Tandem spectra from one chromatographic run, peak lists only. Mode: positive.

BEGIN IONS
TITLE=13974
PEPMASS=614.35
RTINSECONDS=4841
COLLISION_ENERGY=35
200.11 30
222.04 15
237.19 20
241.77 16
269.74 16
285.09 12
293.11 13
305.79 29
307.29 35
334.18 19
354.89 16
357.45 16
383.64 10
402.02 11
428.05 15
443.49 35
451.49 29
455.49 17
460.22 20
470.18 12
508.55 15
522.41 24
523.98 11
524.88 14
526.37 19
527.28 24
550.94 32
554.54 16
560.24 18
568.15 17
572.14 12
579.16 33
590.51 30
595.85 100
596.89 21
597.75 13
END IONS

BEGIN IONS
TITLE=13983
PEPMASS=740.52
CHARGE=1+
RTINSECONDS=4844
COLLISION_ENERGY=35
599.51 100
END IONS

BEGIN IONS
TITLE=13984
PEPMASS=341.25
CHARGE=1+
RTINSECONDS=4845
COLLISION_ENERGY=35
247.21 2
307.27 7
325.15 100
END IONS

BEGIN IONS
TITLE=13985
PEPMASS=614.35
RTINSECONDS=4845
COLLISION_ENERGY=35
205.22 19
238.66 19
285.14 17
293.14 17
307.49 43
322.55 18
327.78 21
352.00 35
357.52 39
428.27 19
434.14 22
435.29 16
441.58 28
442.21 20
444.52 33
466.02 18
469.36 26
494.53 81
504.99 34
508.13 54
522.38 53
542.47 51
543.30 24
555.22 69
556.42 24
563.06 17
567.81 21
568.48 29
572.68 14
578.36 62
579.51 30
581.92 15
586.47 24
596.11 100
596.75 70
597.49 50
END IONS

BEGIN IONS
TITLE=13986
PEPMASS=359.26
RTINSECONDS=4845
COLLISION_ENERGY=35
122.81 5
134.83 2
196.98 3
211.27 3
233.24 2
246.24 3
247.28 5
249.85 2
251.22 22
253.18 4
255.14 2
261.09 3
265.34 6
271.14 7
273.10 2
281.13 4
283.33 2
285.21 7
296.44 5
299.14 3
313.24 2
317.28 4
318.28 3
323.25 6
325.13 3
336.50 3
340.66 38
341.28 100
342.11 5
350.23 4
355.91 5
END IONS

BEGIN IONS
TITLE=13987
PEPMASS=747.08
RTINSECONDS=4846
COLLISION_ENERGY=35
250.30 28
263.50 44
265.01 36
307.32 26
311.08 32
337.10 29
355.11 28
365.12 36
381.65 28
393.82 33
397.27 31
413.28 26
427.33 63
433.27 36
468.31 40
496.24 29
515.18 39
541.35 62
547.43 31
554.80 31
572.80 40
585.24 29
589.66 26
613.34 28
616.07 32
653.77 32
672.95 46
675.54 60
682.82 43
702.43 44
710.35 73
711.49 48
716.35 50
722.92 42
728.67 100
729.54 83
END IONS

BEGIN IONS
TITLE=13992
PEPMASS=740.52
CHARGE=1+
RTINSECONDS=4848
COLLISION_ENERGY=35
599.49 100
END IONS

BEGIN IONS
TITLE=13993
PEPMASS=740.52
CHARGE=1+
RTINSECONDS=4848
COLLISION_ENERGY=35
599.53 100
600.52 19
END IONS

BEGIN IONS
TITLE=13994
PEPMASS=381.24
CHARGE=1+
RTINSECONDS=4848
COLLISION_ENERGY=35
291.41 2
363.28 100
END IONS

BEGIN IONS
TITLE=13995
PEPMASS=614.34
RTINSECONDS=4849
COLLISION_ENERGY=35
196.99 20
223.07 11
266.30 14
296.25 20
306.44 9
341.25 9
351.52 12
352.38 13
355.34 38
370.37 10
437.40 10
465.22 11
474.33 29
481.26 25
482.50 12
484.95 13
486.89 10
502.49 18
516.27 17
522.61 19
525.89 24
542.62 9
544.81 11
547.30 31
555.30 12
555.90 14
560.01 23
561.66 17
568.25 49
572.12 15
578.21 61
579.85 28
595.71 42
596.50 100
597.51 20
604.59 30
END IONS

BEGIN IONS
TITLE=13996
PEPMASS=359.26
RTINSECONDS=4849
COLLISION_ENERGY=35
133.13 2
187.26 2
196.87 3
219.04 3
227.20 2
247.26 5
251.18 23
254.87 3
265.19 14
269.19 4
271.15 10
296.28 3
296.89 2
299.36 3
313.21 4
315.41 5
323.32 3
333.33 3
340.28 32
341.32 100
349.66 3
END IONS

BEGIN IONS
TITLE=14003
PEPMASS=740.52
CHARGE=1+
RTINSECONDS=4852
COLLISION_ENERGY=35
599.52 100
600.52 19
END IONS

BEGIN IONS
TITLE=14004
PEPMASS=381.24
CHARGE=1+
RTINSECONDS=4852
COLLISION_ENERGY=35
321.12 2
323.22 4
363.25 100
364.35 3
END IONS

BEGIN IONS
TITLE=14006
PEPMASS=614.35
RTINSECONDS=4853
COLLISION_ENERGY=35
197.83 17
250.99 20
293.34 11
307.27 12
331.27 16
334.21 19
335.24 25
339.58 11
342.16 23
344.41 34
346.12 15
349.31 11
350.26 22
352.34 24
364.06 21
378.31 13
382.45 12
426.21 43
516.75 33
523.66 13
529.50 17
531.89 44
540.37 21
554.69 34
555.41 39
563.17 16
567.66 51
572.58 16
573.27 33
578.48 15
581.55 20
586.88 35
596.38 100
597.61 42
603.20 12
605.40 19
END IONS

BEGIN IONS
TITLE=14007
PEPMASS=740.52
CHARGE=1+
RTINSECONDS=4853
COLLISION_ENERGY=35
600.42 100
601.56 36
END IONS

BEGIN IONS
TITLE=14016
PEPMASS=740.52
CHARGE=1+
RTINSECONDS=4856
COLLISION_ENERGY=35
599.49 100
600.51 20
END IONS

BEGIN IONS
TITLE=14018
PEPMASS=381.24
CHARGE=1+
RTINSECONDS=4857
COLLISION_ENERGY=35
321.25 3
323.22 4
363.26 100
364.40 3
END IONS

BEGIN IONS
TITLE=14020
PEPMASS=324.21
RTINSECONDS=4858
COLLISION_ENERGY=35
212.07 3
268.14 100
END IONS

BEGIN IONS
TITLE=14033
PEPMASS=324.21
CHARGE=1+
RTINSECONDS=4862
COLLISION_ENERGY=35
212.08 3
268.19 100
END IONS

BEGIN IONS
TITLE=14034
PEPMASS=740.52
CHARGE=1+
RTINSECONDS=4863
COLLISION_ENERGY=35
599.95 28
600.57 100
601.45 42
END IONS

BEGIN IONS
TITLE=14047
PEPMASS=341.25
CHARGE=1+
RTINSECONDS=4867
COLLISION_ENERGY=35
247.30 3
307.22 8
324.38 11
325.26 100
END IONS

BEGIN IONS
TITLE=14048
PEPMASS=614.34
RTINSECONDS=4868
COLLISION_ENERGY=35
217.09 22
253.00 25
270.25 22
308.47 32
318.28 26
322.34 18
336.37 18
347.17 18
350.17 45
351.82 27
352.87 25
362.22 39
382.26 18
442.18 35
458.43 32
476.47 19
484.99 19
498.32 30
516.41 18
519.69 30
524.24 35
531.41 21
533.09 59
554.36 65
555.15 71
561.18 29
565.41 18
567.90 34
569.76 34
572.58 47
578.87 65
580.27 20
591.04 23
595.77 65
596.50 100
597.30 35
END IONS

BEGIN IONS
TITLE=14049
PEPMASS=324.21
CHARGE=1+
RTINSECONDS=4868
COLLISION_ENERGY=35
212.06 4
268.11 100
END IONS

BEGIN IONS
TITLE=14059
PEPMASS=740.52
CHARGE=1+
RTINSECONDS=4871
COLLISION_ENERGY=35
599.50 100
END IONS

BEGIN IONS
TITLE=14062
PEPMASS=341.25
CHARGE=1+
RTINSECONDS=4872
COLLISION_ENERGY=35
247.23 3
307.33 6
324.42 8
325.24 100
END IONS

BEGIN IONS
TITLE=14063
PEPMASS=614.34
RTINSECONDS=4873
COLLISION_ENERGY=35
235.25 19
278.13 13
305.72 19
306.49 16
314.26 13
326.34 12
337.45 13
349.07 20
350.63 12
359.26 14
366.05 15
367.05 15
409.35 12
418.80 15
455.32 25
467.69 12
483.81 16
487.33 16
512.18 14
527.26 27
528.34 18
532.32 32
533.67 12
540.61 32
542.61 13
544.10 13
550.54 22
551.33 14
556.23 14
567.66 33
572.50 52
576.19 13
579.14 33
582.50 15
596.41 100
597.45 22
END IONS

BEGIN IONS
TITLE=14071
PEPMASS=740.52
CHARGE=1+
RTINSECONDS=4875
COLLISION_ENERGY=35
599.49 100
END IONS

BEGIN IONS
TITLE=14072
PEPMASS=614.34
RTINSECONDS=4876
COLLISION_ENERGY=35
212.25 23
223.83 39
237.11 19
303.25 25
306.57 32
339.42 32
351.06 23
352.29 100
363.27 23
367.97 26
379.04 23
386.31 22
394.31 87
410.26 37
421.93 24
426.29 30
427.19 23
456.21 29
459.48 19
468.50 31
488.96 20
509.40 21
524.31 49
528.35 23
538.22 31
556.24 33
567.99 26
570.67 53
572.61 48
573.37 49
577.61 45
579.22 33
586.88 30
595.67 36
596.47 45
597.32 26
END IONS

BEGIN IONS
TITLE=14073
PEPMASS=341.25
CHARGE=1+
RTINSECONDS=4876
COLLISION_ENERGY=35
247.35 3
255.16 2
307.26 8
324.51 13
325.24 100
END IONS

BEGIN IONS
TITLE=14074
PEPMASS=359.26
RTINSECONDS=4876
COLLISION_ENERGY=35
122.94 3
163.03 3
211.01 6
247.12 4
251.25 22
265.32 4
269.15 3
271.07 8
285.20 4
315.25 5
323.24 9
340.53 20
341.22 100
341.84 3
350.58 2
END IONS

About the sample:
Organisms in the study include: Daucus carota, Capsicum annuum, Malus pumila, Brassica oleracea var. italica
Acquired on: LTQ-FT (Thermo Fisher Scientific)
Sample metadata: isolate: KDRI2022_SE62_KP001; organism: Malus pumila; tissue: fruit
Project: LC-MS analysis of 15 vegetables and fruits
